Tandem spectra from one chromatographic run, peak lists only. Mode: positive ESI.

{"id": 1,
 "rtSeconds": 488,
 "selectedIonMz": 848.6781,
 "ions": [[184.0727, 119], [663.6104, 15], [707.5952, 15], [761.5848, 44], [789.6089, 16], [790.6296, 999], [831.6931, 13], [848.6711, 454]]}

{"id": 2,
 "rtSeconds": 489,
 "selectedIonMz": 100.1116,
 "ions": [[53.0419, 32], [53.0513, 12], [55.0584, 928], [55.0812, 10], [58.0674, 27], [58.0732, 17], [59.0522, 20], [59.0658, 21], [59.0732, 10], [83.0867, 830], [100.1142, 999]]}

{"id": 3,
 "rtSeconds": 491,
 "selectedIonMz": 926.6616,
 "ions": [[184.0756, 21], [377.3146, 16], [448.3501, 94], [508.3461, 19], [508.3711, 129], [607.5775, 27], [627.5253, 42], [629.5430, 17], [630.6246, 52], [648.6487, 21], [752.5277, 31], [753.5522, 23], [810.5808, 48], [810.6171, 28], [811.5742, 56], [811.6061, 179], [812.5740, 32], [812.6131, 311], [812.6482, 16], [836.6503, 24], [838.6253, 48], [857.6066, 16], [857.6459, 94], [858.6609, 61], [866.6415, 140], [868.6701, 25], [868.7092, 25], [926.6603, 999]]}

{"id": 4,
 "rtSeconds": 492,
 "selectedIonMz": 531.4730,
 "ions": [[57.0727, 140], [59.0612, 143], [149.0594, 227], [372.2034, 597], [392.3548, 613], [407.3964, 999], [414.2704, 126], [419.3526, 380], [419.3623, 253], [458.3996, 199], [475.4234, 135], [511.3452, 420]]}

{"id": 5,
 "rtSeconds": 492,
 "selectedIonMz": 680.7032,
 "ions": [[88.1135, 18], [383.1285, 14], [439.1893, 19], [439.2071, 27], [495.2652, 200], [551.3245, 189], [593.5878, 12], [607.3895, 292], [662.6649, 17], [663.4511, 999], [680.7028, 141]]}

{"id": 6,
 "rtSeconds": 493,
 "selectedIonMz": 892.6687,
 "ions": [[184.0735, 127], [791.6131, 11], [791.6323, 9], [810.5869, 9], [833.5981, 15], [834.6007, 176], [834.6686, 11], [834.7040, 18], [857.7009, 11], [892.6733, 999]]}

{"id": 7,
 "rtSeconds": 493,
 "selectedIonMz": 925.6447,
 "ions": [[627.5405, 21], [627.5706, 11], [690.4987, 22], [750.5381, 12], [750.5575, 23], [751.5174, 70], [781.5654, 48], [807.9731, 85], [809.5996, 97], [809.6770, 36], [810.5965, 999], [811.6009, 152], [814.5942, 24], [838.6388, 12], [840.6317, 37], [857.6229, 94], [857.6688, 37], [865.6307, 88], [867.6583, 220], [925.6453, 516]]}

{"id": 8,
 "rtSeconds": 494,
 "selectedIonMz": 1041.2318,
 "ions": [[835.6606, 51], [857.6414, 999], [858.6392, 401], [981.6330, 798], [982.6334, 362]]}

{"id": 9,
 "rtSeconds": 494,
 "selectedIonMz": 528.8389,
 "ions": [[86.1026, 17], [125.0149, 12], [166.0576, 13], [279.1607, 10], [359.2248, 12], [366.0427, 12], [367.1952, 999], [507.3517, 323], [528.8429, 350]]}

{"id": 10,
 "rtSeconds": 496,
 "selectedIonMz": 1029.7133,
 "ions": [[184.0732, 51], [550.3347, 11], [857.6346, 91], [859.6395, 10], [981.6222, 71], [981.6603, 15], [1018.7134, 999], [1029.7062, 247]]}

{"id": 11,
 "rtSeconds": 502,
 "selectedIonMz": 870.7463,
 "ions": [[59.0635, 85], [184.0739, 353], [264.2668, 152], [614.6281, 69], [632.6376, 400], [650.6353, 66], [685.6119, 228], [687.5085, 67], [726.5060, 179], [753.5423, 61], [783.6077, 70], [785.5849, 724], [794.6807, 999], [810.5997, 259], [810.6380, 71], [812.5697, 94], [812.6105, 435], [812.6536, 100], [812.6817, 111], [812.7072, 58]]}

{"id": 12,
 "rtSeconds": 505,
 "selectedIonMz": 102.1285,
 "ions": [[53.0060, 8], [57.0723, 14], [58.0683, 41], [60.0474, 727], [60.0840, 343], [74.0989, 27], [102.1284, 999]]}

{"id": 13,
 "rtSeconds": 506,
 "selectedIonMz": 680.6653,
 "ions": [[59.0629, 108], [264.2672, 11], [439.2033, 8], [495.2663, 47], [551.3273, 53], [586.5867, 5], [604.6037, 30], [607.3895, 80], [622.6170, 11], [662.6467, 8], [663.4496, 280], [678.4865, 6], [680.6651, 999]]}

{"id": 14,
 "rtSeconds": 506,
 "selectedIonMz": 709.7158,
 "ions": [[59.0641, 9], [88.1135, 253], [264.2686, 27], [586.5974, 13], [604.5997, 162], [622.6127, 60], [664.4576, 6], [709.7151, 999]]}

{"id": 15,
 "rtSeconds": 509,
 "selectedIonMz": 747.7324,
 "ions": [[138.1301, 28], [184.0733, 476], [185.0690, 66], [250.2452, 102], [262.2522, 65], [264.2712, 278], [280.2764, 122], [282.2873, 41], [431.3435, 75], [606.5505, 869], [612.5949, 120], [612.6188, 80], [630.6120, 999], [630.6682, 61], [648.6002, 41], [648.6306, 479], [649.4895, 62], [669.4930, 63], [747.7292, 557]]}

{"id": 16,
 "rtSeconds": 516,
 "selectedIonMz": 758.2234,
 "ions": [[147.0660, 14], [184.0732, 29], [207.0347, 14], [221.0837, 32], [267.0009, 8], [281.0505, 152], [295.1052, 7], [324.9841, 5], [326.9648, 18], [341.0175, 71], [355.0694, 50], [415.0361, 42], [429.0862, 70], [503.1071, 115], [699.4905, 10], [741.1974, 7], [755.7889, 6], [758.2167, 999]]}

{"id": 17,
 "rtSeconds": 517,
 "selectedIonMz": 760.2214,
 "ions": [[184.0732, 983], [281.0515, 75], [283.0521, 42], [343.0133, 37], [503.1047, 39], [505.1070, 67], [760.2172, 999]]}

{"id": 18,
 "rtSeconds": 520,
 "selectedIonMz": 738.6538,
 "ions": [[59.0639, 16], [100.1129, 161], [155.0079, 9], [179.0078, 14], [180.9985, 7], [181.0103, 24], [185.0770, 7], [293.2318, 12], [348.3341, 13], [367.1771, 27], [367.2007, 54], [385.2813, 7], [623.4809, 52], [623.5139, 143], [703.5560, 65], [703.5742, 18], [718.5425, 28], [721.5118, 9], [721.5830, 38], [738.6554, 999]]}

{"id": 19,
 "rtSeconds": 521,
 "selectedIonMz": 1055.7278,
 "ions": [[184.0716, 19], [858.6432, 13], [859.6388, 25], [859.6628, 31], [885.6495, 35], [885.6825, 33], [886.6888, 13], [970.7303, 12], [982.6230, 12], [983.6063, 14], [983.6523, 68], [996.7183, 17], [997.7384, 77], [1009.6710, 71], [1040.7015, 19], [1040.7386, 18], [1041.6880, 27], [1041.7168, 56], [1042.7141, 999], [1043.4879, 12], [1043.7198, 31], [1043.7561, 20], [1046.7554, 527], [1047.7543, 357], [1048.7458, 14], [1055.7405, 621]]}

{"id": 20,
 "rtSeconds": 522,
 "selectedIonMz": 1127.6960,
 "ions": [[859.6443, 8], [859.6844, 7], [885.6448, 6], [885.6822, 7], [886.6506, 13], [886.6821, 14], [983.6520, 18], [1009.6689, 10], [1010.6569, 19], [1010.6862, 8], [1042.7224, 165], [1068.6793, 5], [1068.7148, 8], [1068.7432, 21], [1069.7397, 152], [1127.6991, 999]]}

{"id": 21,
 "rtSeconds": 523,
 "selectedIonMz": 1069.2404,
 "ions": [[863.6876, 58], [885.6693, 999], [886.6723, 317], [1009.6608, 873], [1010.6558, 472], [1069.2360, 389]]}

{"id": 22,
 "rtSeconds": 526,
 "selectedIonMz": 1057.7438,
 "ions": [[184.0740, 53], [550.3373, 14], [885.6755, 72], [886.6705, 10], [974.4474, 10], [998.6319, 12], [999.7447, 12], [1009.6666, 89], [1010.6570, 13], [1043.7378, 21], [1044.7292, 22], [1045.7262, 12], [1046.7533, 999], [1047.7645, 47], [1048.7632, 10], [1057.7296, 336]]}

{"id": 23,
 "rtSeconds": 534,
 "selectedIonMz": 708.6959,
 "ions": [[59.0628, 93], [264.2664, 8], [367.1945, 7], [409.3356, 27], [411.3432, 7], [413.2682, 5], [575.5101, 5], [603.5366, 19], [607.3799, 8], [609.6431, 6], [632.6318, 30], [650.6640, 8], [663.4565, 12], [691.4631, 5], [691.7146, 14], [706.4454, 7], [708.6949, 999]]}

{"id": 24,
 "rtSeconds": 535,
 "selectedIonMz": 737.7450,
 "ions": [[88.1134, 219], [179.0016, 42], [180.0031, 26], [184.0733, 93], [185.0751, 22], [186.0784, 33], [263.2671, 17], [264.2656, 18], [431.2852, 50], [432.2847, 75], [447.2849, 13], [579.5345, 73], [614.6287, 14], [632.6324, 134], [650.6365, 61], [677.4601, 21], [679.5154, 13], [684.5582, 48], [702.5775, 282], [720.5032, 13], [720.5257, 55], [720.5623, 11], [720.5901, 70], [737.7480, 999]]}

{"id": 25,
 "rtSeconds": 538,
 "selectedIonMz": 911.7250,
 "ions": [[59.0631, 51], [88.1136, 16], [184.0736, 17], [540.3428, 13], [702.2786, 15], [725.5560, 14], [726.5350, 78], [726.5615, 38], [726.6563, 19], [754.5345, 27], [782.5658, 28], [786.3145, 40], [810.5954, 77], [810.6243, 37], [816.3705, 16], [826.6133, 16], [829.5457, 16], [832.5240, 22], [848.4862, 17], [848.5561, 17], [850.5324, 17], [851.4671, 25], [851.5828, 52], [853.6578, 17], [853.6990, 38], [864.5793, 17], [894.7328, 15], [911.7181, 999]]}

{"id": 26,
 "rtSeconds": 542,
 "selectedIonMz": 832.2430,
 "ions": [[184.0727, 45], [207.0306, 10], [221.0829, 40], [267.0026, 17], [281.0504, 79], [295.0967, 9], [326.9615, 11], [341.0145, 33], [355.0677, 266], [400.9899, 17], [415.0388, 23], [429.0849, 37], [429.1075, 7], [489.0561, 5], [503.0895, 12], [503.1103, 29], [577.1298, 16], [647.5776, 7], [649.5193, 8], [690.6498, 19], [691.6484, 5], [717.6782, 14], [745.5875, 5], [773.4847, 6], [773.5123, 11], [815.2061, 14], [829.5691, 15], [832.2383, 999]]}

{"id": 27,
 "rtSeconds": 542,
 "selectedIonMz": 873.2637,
 "ions": [[59.0641, 30], [124.9949, 17], [184.0732, 466], [185.0765, 21], [309.2832, 13], [367.1909, 11], [368.2093, 11], [527.4427, 13], [575.5060, 9], [608.4698, 9], [651.5272, 10], [687.6035, 18], [688.6098, 46], [688.6373, 40], [688.6491, 17], [689.4701, 10], [720.5316, 30], [751.1339, 15], [786.5831, 18], [786.5959, 25], [786.6221, 24], [814.6123, 21], [814.6465, 32], [814.6969, 11], [837.6662, 22], [870.4647, 11], [873.2629, 999]]}

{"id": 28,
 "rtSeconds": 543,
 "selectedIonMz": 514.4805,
 "ions": [[59.0647, 30], [88.1134, 999], [89.0608, 32], [90.0681, 25], [100.1153, 45], [102.1272, 54], [102.1336, 13], [132.1408, 65], [329.2092, 94], [413.2625, 448], [454.2991, 14], [454.3457, 28], [514.4809, 986]]}

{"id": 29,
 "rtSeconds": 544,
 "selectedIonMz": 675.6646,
 "ions": [[360.3512, 203], [640.6266, 999], [658.6378, 22], [675.6624, 128]]}

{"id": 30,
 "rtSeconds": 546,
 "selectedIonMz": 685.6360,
 "ions": [[57.0739, 5], [183.1753, 7], [383.3237, 25], [384.3200, 21], [411.3457, 40], [412.3496, 61], [439.3792, 76], [440.3821, 126], [467.4097, 93], [468.4117, 207], [495.4406, 16], [496.4431, 44], [523.4667, 9], [523.4820, 11], [524.4710, 80], [546.5330, 15], [552.4966, 14], [552.5158, 9], [612.5660, 46], [668.4506, 9], [683.4288, 8], [683.4444, 6], [685.6282, 999]]}

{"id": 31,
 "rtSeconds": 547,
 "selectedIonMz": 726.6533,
 "ions": [[59.0635, 58], [88.1136, 55], [335.1328, 43], [336.1236, 9], [336.1347, 61], [336.2048, 6], [336.3005, 6], [413.2602, 19], [414.2638, 28], [531.4996, 36], [542.4813, 11], [543.5042, 20], [585.5201, 34], [611.5230, 8], [611.5485, 15], [628.5364, 109], [628.6175, 8], [666.4615, 9], [666.6855, 12], [667.4703, 15], [667.4912, 16], [685.4196, 15], [685.4542, 53], [708.5338, 9], [708.5529, 9], [709.4602, 12], [709.5674, 9], [726.6495, 999]]}

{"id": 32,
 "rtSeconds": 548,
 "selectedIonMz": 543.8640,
 "ions": [[125.0016, 13], [166.0666, 28], [168.0023, 13], [219.0628, 14], [225.0103, 14], [227.0816, 33], [231.0707, 11], [367.1939, 999], [367.2346, 16], [368.1957, 79], [368.2193, 19], [537.3925, 250], [542.1342, 17], [543.8657, 560]]}

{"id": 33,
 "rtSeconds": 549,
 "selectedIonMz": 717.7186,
 "ions": [[59.0634, 999], [60.0814, 82], [184.0739, 279], [360.3574, 46], [576.5169, 65], [602.5185, 59], [640.6349, 38], [699.6071, 32], [699.7079, 32], [715.3757, 48]]}

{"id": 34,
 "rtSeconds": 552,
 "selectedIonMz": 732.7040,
 "ions": [[74.0990, 20], [88.1134, 137], [133.0841, 14], [184.0727, 273], [185.0786, 9], [337.2308, 12], [463.3120, 10], [547.3350, 49], [696.5774, 32], [697.5184, 9], [730.2169, 14], [730.3591, 11], [732.6952, 999]]}

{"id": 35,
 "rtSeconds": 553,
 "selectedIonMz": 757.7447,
 "ions": [[55.0576, 7], [83.0868, 20], [100.1131, 313], [337.2408, 47], [338.2450, 32], [397.2898, 5], [574.4894, 9], [696.5853, 6], [697.5869, 120], [698.4784, 14], [755.3121, 5], [757.7403, 999]]}

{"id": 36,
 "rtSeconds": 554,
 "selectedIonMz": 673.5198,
 "ions": [[283.2177, 15], [358.3376, 113], [413.2700, 17], [600.5640, 17], [638.4384, 14], [638.6166, 999], [639.6163, 35], [640.6179, 15], [656.5869, 12], [656.6244, 42], [673.5237, 124]]}

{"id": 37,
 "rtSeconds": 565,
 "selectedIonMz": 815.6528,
 "ions": [[149.1318, 47], [184.0727, 752], [197.0802, 551], [198.0831, 373], [199.0854, 190], [200.0863, 40], [237.1107, 44], [238.1161, 42], [239.1162, 42], [630.5422, 100], [630.5649, 44], [647.4987, 38], [661.6088, 38], [674.5217, 181], [717.4781, 70], [746.5028, 60], [748.5735, 41], [757.5546, 81], [764.5303, 84], [772.4928, 56], [780.6169, 66], [780.6484, 40], [797.6321, 51], [798.6363, 999]]}

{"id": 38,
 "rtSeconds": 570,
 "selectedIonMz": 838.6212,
 "ions": [[184.0722, 23], [313.2775, 13], [385.2765, 8], [493.4239, 93], [521.2596, 25], [523.4611, 16], [537.2830, 8], [551.4999, 8], [565.4203, 15], [595.4435, 8], [623.5042, 59], [652.5195, 12], [653.5422, 135], [694.5104, 7], [697.4931, 19], [697.5209, 7], [756.5532, 22], [761.5013, 219], [761.5512, 7], [773.5414, 172], [779.5446, 8], [779.5720, 7], [779.6179, 13], [791.5535, 113], [803.5712, 16], [821.6016, 17], [821.6434, 14], [838.6215, 999]]}

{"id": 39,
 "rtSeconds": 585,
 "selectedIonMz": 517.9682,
 "ions": [[123.1166, 46], [124.1205, 8], [421.8580, 6], [439.9273, 8], [457.8887, 7], [480.9268, 18], [481.4307, 44], [516.3301, 19], [517.9740, 999]]}

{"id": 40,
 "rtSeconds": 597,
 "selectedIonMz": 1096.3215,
 "ions": [[59.0631, 21], [759.5515, 5], [782.5485, 8], [886.6643, 6], [895.4667, 6], [912.7391, 6], [913.6990, 46], [955.9215, 6], [973.7118, 6], [976.4518, 6], [999.7360, 8], [1000.8111, 10], [1011.4550, 18], [1011.6599, 6], [1011.7093, 6], [1028.8324, 16], [1030.8380, 12], [1034.5891, 6], [1036.0968, 6], [1036.1604, 6], [1036.4545, 6], [1037.7057, 31], [1065.1279, 6], [1078.6346, 6], [1079.0242, 6], [1092.8004, 8], [1096.3245, 999]]}

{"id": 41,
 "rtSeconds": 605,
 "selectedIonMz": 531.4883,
 "ions": [[81.0730, 5], [123.1172, 34], [132.1438, 8], [351.1363, 14], [494.9438, 50], [529.7954, 12], [531.4859, 999]]}

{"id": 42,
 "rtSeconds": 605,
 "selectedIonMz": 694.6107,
 "ions": [[149.1304, 13], [153.0907, 25], [163.1505, 17], [177.0887, 12], [191.1025, 22], [191.1751, 21], [201.1282, 13], [205.1183, 28], [205.1901, 13], [219.1367, 38], [247.2415, 18], [265.2514, 30], [393.3129, 13], [407.2629, 28], [417.3408, 38], [443.3516, 10], [457.3676, 69], [471.3841, 25], [485.3879, 32], [553.4741, 16], [579.5325, 999], [677.4725, 16], [677.5235, 25], [677.5870, 199], [694.6036, 816]]}

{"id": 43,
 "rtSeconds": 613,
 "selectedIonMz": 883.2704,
 "ions": [[537.4796, 8], [577.8508, 26], [578.8172, 193], [579.8229, 257], [580.8253, 145], [581.8233, 121], [600.5001, 9], [609.8887, 18], [610.8640, 141], [610.9061, 9], [611.8709, 105], [611.9041, 38], [612.8652, 57], [612.9109, 24], [613.8836, 39], [698.5003, 33], [698.5343, 32], [798.5642, 10], [809.7750, 51], [821.1124, 21], [823.2654, 21], [823.4558, 21], [877.7254, 120], [880.4451, 32], [883.2759, 999]]}

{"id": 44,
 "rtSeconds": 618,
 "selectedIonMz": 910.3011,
 "ions": [[565.5256, 8], [593.2621, 5], [604.8257, 11], [605.8377, 149], [606.8429, 154], [607.8531, 143], [608.8536, 78], [609.8665, 121], [610.8683, 71], [611.8761, 51], [612.8776, 26], [612.9022, 7], [613.8860, 11], [827.6962, 14], [828.7136, 10], [831.5264, 8], [847.5523, 6], [850.4857, 14], [892.5916, 6], [907.3414, 18], [907.4138, 6], [910.2953, 999]]}

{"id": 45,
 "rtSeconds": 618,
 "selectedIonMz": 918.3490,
 "ions": [[611.9353, 9], [612.8837, 140], [613.8893, 799], [614.8959, 142], [615.8960, 8], [915.4189, 14], [918.3464, 999]]}

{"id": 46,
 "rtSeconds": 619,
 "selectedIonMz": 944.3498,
 "ions": [[59.0624, 504], [88.1130, 999], [828.7128, 463], [884.6523, 478], [927.7424, 367]]}

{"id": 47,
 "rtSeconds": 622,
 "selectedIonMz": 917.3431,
 "ions": [[610.9306, 14], [611.8787, 140], [612.8836, 742], [613.8901, 551], [614.8944, 85], [914.4099, 23], [917.3416, 999]]}

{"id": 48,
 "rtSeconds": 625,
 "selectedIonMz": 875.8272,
 "ions": [[263.2381, 21], [551.5036, 51], [552.5056, 89], [573.4853, 25], [574.4879, 66], [575.5042, 442], [576.5065, 802], [577.5171, 287], [578.5213, 689], [580.5336, 38], [601.5164, 420], [602.5222, 999], [603.5313, 51], [604.5388, 118], [690.6426, 39], [788.6063, 34], [840.7439, 53], [858.7583, 194], [872.9834, 25]]}

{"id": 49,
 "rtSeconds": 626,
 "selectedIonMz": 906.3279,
 "ions": [[601.5205, 23], [601.8192, 26], [602.8251, 37], [603.8249, 43], [604.8301, 37], [605.8391, 37], [606.8485, 49], [607.8514, 32], [609.8602, 22], [612.8887, 25], [613.9029, 22], [617.8809, 23], [623.5098, 25], [624.5065, 22], [625.5262, 33], [903.8412, 15], [906.3228, 999]]}

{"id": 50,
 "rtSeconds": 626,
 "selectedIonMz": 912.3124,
 "ions": [[606.8467, 24], [607.8522, 242], [608.8587, 286], [609.8650, 248], [610.8714, 195], [611.8773, 139], [612.8848, 84], [613.8901, 36], [614.8852, 6], [909.4025, 7], [912.3114, 999]]}

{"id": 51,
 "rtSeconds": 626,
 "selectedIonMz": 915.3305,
 "ions": [[608.8569, 6], [609.8647, 74], [610.8715, 516], [611.8777, 552], [612.8842, 385], [613.8901, 174], [614.8927, 24], [912.4094, 15], [915.3286, 999]]}

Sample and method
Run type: pooled QC
Data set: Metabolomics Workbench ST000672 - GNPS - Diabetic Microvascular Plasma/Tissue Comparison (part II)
